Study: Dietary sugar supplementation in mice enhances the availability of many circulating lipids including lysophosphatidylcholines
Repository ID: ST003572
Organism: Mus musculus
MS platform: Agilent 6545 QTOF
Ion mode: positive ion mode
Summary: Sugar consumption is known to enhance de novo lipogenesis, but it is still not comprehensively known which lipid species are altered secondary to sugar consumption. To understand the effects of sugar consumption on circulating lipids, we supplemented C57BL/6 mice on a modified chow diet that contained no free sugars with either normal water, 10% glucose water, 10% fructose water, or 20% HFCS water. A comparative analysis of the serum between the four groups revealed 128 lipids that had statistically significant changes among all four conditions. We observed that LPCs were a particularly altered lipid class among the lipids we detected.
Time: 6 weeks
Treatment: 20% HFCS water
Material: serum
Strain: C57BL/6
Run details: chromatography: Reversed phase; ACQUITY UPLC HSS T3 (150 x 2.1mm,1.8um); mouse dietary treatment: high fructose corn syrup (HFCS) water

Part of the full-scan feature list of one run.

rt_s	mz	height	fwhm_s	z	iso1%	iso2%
1042	1520.2	1.7e4	5	1	97	-
1042	783.1	5.5e3	7	1	17	-
1042	1162.4	3.3e3	5	1	98	27
1042	772.1	3.1e3	6	1	17	-
1042	1162.9	4.6e3	6	-	-	-
1044	788.6	3.2e3	2	-	-	-
1044	813.6	3.7e3	2	-	-	-
1045	808.1	2.4e3	6	-	-	-
1045	1592.2	2.1e3	6	1	116	-
1046	1570.2	8.0e3	6	1	109	-
1046	807.6	2.5e3	6	-	-	-
1047	792.6	4.6e3	6	1	47	-
1048	810.6	1.2e6	3	1	48	12
1048	832.6	5.4e4	9	1	43	-
1048	1620.2	8.2e3	5	1	97	-
1048	848.6	2.2e3	9	1	54	-
1049	1596.2	2.3e3	7	1	106	-
1050	788.6	1.6e4	6	-	-	-
1052	836.6	1.9e4	8	1	43	11
1052	1482.9	5.4e3	6	1	84	-
1053	1504.9	3.3e3	6	1	81	-
1053	445.4	3.0e3	6	1	30	-
1054	788.6	2.1e4	3	-	-	-
1057	750.6	3.8e3	5	1	43	11
1059	786.6	1.1e6	4	1	46	12
1059	728.6	4.9e3	6	1	49	12
1060	808.6	8.5e4	12	-	-	-
1060	1572.2	7.1e3	5	1	105	-
1060	809.1	4.5e3	11	1	25	-
1060	1594.2	3.0e3	7	1	119	-
1060	1201.4	2.4e3	6	1	97	26
1060	1201.9	3.2e3	7	1	41	-
1061	797.6	2.1e3	8	-	-	-
1061	809.6	3.6e4	11	-	-	-
1063	824.6	3.8e3	14	1	43	22
1063	876.6	5.0e3	15	1	50	14
1066	768.6	7.2e3	6	1	46	14
1067	790.5	2.5e3	6	1	52	-
1067	893.6	3.0e3	15	1	51	-
1067	832.6	2.9e3	3	-	-	-
1067	560.5	2.1e3	6	-	-	-
1069	832.6	2.7e3	4	-	-	-
1071	605.3	1.1e5	5	1	28	4
1071	761.6	4.3e3	7	-	-	-
1077	836.6	8.2e3	9	1	36	-
1078	850.6	2.3e3	11	1	51	-
1079	812.6	2.0e5	8	1	45	9
1079	834.6	3.8e4	9	1	42	-
1079	774.6	2.8e3	8	1	49	-
1079	919.6	2.6e3	9	1	53	18
1080	902.6	3.6e3	8	1	52	17
1081	764.6	2.7e3	10	1	56	16
1083	776.6	1.3e4	5	1	42	12
1083	798.5	5.3e3	5	1	44	-
1084	650.6	2.2e3	5	1	49	15
1088	760.6	2.1e3	19	-	-	-
1091	746.6	2.4e3	12	-	-	-
1095	778.6	6.2e3	6	1	45	13
1095	800.6	3.1e3	6	1	47	12
1096	800.6	2.4e3	9	1	50	15
1100	812.6	3.1e4	9	1	42	10
1101	537.5	4.8e3	8	1	33	8
1101	559.5	2.2e3	9	1	37	-
1101	624.6	7.4e3	8	1	42	10
1101	638.7	3.1e3	8	1	46	-
1103	752.6	5.1e3	6	1	46	-
1103	774.5	2.5e3	6	1	52	-
1106	762.6	2.9e3	12	-	-	-
1110	788.6	1.3e5	2	-	-	-
1112	878.6	4.0e3	12	1	47	18
1113	895.6	2.7e3	12	1	55	-
1114	788.6	2.7e5	7	1	43	8
1114	810.6	5.3e4	8	1	13	6
1114	811.6	2.0e4	7	1	16	4
1114	833.7	2.1e3	4	1	59	16
1115	826.6	2.5e3	8	1	48	22
1115	811.1	2.2e3	7	-	-	-
1115	754.6	2.7e3	5	1	51	-
1120	814.6	3.5e3	18	1	50	16
1127	766.6	9.7e3	1	-	-	-
1127	753.6	2.3e3	2	-	-	-
1130	750.6	8.0e5	4	1	48	12
1131	764.6	4.5e5	7	1	56	12
1131	663.5	2.4e5	5	1	40	7
1131	680.5	5.4e4	5	1	38	7
1131	685.4	4.3e4	8	1	36	8
1131	778.6	3.6e4	6	1	47	11
1131	1347.9	1.5e4	5	1	91	-
1131	1342.9	1.1e4	4	1	91	-
1131	707.5	9.8e3	7	1	40	12
1131	736.5	7.3e3	6	1	49	15
1133	701.4	3.8e3	10	1	46	-
1143	615.5	3.3e3	10	-	-	-
1149	641.5	7.4e3	5	1	38	11
1149	636.6	2.6e3	6	1	46	-
1150	512.4	9.0e3	5	1	34	6
1150	804.6	3.7e3	6	1	50	-
1159	806.6	2.3e3	6	1	54	20
1164	836.7	3.3e3	2	-	-	-
1166	813.7	1.8e4	7	1	48	11
1166	835.7	7.6e3	7	1	46	13
1170	652.7	6.2e3	6	1	44	11
1170	565.6	3.9e3	6	1	44	9
1170	587.6	2.5e3	8	1	32	-
1170	666.7	2.7e3	6	1	46	-
1176	782.6	2.3e3	5	1	50	16
1185	832.7	3.8e4	5	1	46	11
1185	810.7	1.2e4	5	1	47	12
1187	806.7	1.4e4	6	1	46	14
1187	784.7	5.0e3	5	1	49	14
1190	617.5	1.1e4	5	1	37	10
1190	612.6	4.1e3	4	1	49	-
1194	659.5	2.6e3	5	1	49	21
1195	643.5	2.3e4	5	1	36	8
1196	638.6	1.5e4	5	1	38	10
1196	339.3	3.3e3	5	1	25	-
1196	603.5	2.5e3	5	1	40	12
1200	163.1	8.4e3	6	1	13	-
1200	167.1	2.7e3	6	-	-	-
1200	548.5	5.7e5	6	1	38	5
1200	475.4	9.3e4	5	1	26	4
1200	419.4	3.2e4	5	1	25	5
1200	553.5	2.3e4	5	1	33	7
1200	569.4	1.6e4	7	1	35	12
1200	531.5	7.5e3	6	1	35	8
1200	219.2	4.0e3	6	-	-	-
1200	402.4	3.0e3	5	1	28	-
1200	205.1	2.6e3	6	-	-	-
1214	820.7	7.1e3	5	1	49	15
1224	529.5	9.8e3	5	1	39	9
1238	619.5	2.0e3	5	1	40	-
1240	834.7	1.1e4	5	1	44	12
1240	812.7	3.0e3	6	1	57	17
1244	645.5	2.1e3	6	1	42	-
1247	758.2	3.5e3	5	1	70	-
1250	670.6	1.5e4	5	1	44	9
1250	648.6	8.8e3	5	1	40	11
1250	735.7	5.5e3	5	1	48	13
1250	749.8	2.4e3	5	1	53	14
1251	630.6	3.2e3	5	1	43	12
1252	644.6	2.5e3	6	1	43	-
1259	792.6	6.6e3	4	-	-	-
1265	792.6	1.4e4	12	1	49	12
1265	806.6	7.4e3	15	1	58	18
1276	658.6	3.2e3	6	1	47	-
1282	647.5	4.4e4	5	1	37	7
1289	860.3	2.2e3	5	1	71	-
1290	832.2	8.6e3	5	1	79	-
1290	859.3	2.4e3	5	-	-	-
1297	672.6	6.6e3	2	1	44	12
1298	650.6	3.6e3	5	1	47	13
1298	737.8	2.5e3	4	1	50	16
1314	735.6	2.7e3	6	1	52	15
1324	906.3	4.5e3	5	1	83	-
1324	933.3	2.2e3	5	1	88	-
1325	711.6	5.8e3	8	1	54	17
1338	735.6	3.5e3	5	1	57	13
1338	679.6	2.3e3	5	1	43	13
1340	812.7	5.1e3	5	1	61	18
1341	817.6	5.5e3	6	1	54	-
1341	774.7	2.6e3	6	1	60	23
1351	751.7	2.1e3	6	-	-	-
1352	750.7	3.8e3	6	-	-	-
1354	942.8	2.4e3	7	1	72	-
1361	892.7	2.2e3	11	1	67	-
1363	968.8	8.9e3	5	1	65	23
1364	973.7	4.5e3	6	1	70	26
1365	918.8	4.8e3	7	1	68	-
1366	923.7	2.8e3	7	1	65	-
1372	968.8	4.9e3	5	-	-	-
1373	994.8	1.1e4	4	1	74	22
1373	999.7	4.1e3	5	1	71	23
1374	944.8	8.0e3	7	1	70	22
1374	949.7	3.2e3	9	1	77	-
1377	868.7	3.6e3	7	1	59	-
1378	818.7	3.1e3	10	1	52	18
1381	844.7	5.6e3	11	1	57	19
1382	914.8	2.2e3	11	-	-	-
1383	975.7	3.3e3	5	1	69	23
1383	970.8	1.2e4	5	1	63	20
1385	722.6	2.1e3	4	1	48	15
1386	894.8	2.5e4	10	1	57	-
1386	899.7	6.1e3	11	1	55	-
1386	964.8	6.1e3	10	1	63	-
1386	978.9	2.2e3	11	1	62	-
1388	925.7	1.7e4	6	1	56	16
1388	870.8	1.2e4	16	1	55	-
1389	920.8	1.2e5	5	1	58	14
1389	990.9	2.1e4	5	1	63	20
1389	1004.9	6.1e3	6	1	67	24
1391	946.8	4.1e4	6	1	67	19
1391	1016.9	7.2e3	6	1	61	25
1391	1030.9	2.4e3	7	1	67	-
1391	951.7	6.4e3	7	1	69	20
1394	940.8	4.1e3	15	1	60	-
1395	875.7	3.4e3	14	1	48	-
1395	738.6	3.2e3	10	1	54	-
1396	820.7	2.7e3	2	-	-	-
1399	825.7	3.8e3	4	1	58	15
1399	794.7	3.7e3	5	1	60	15
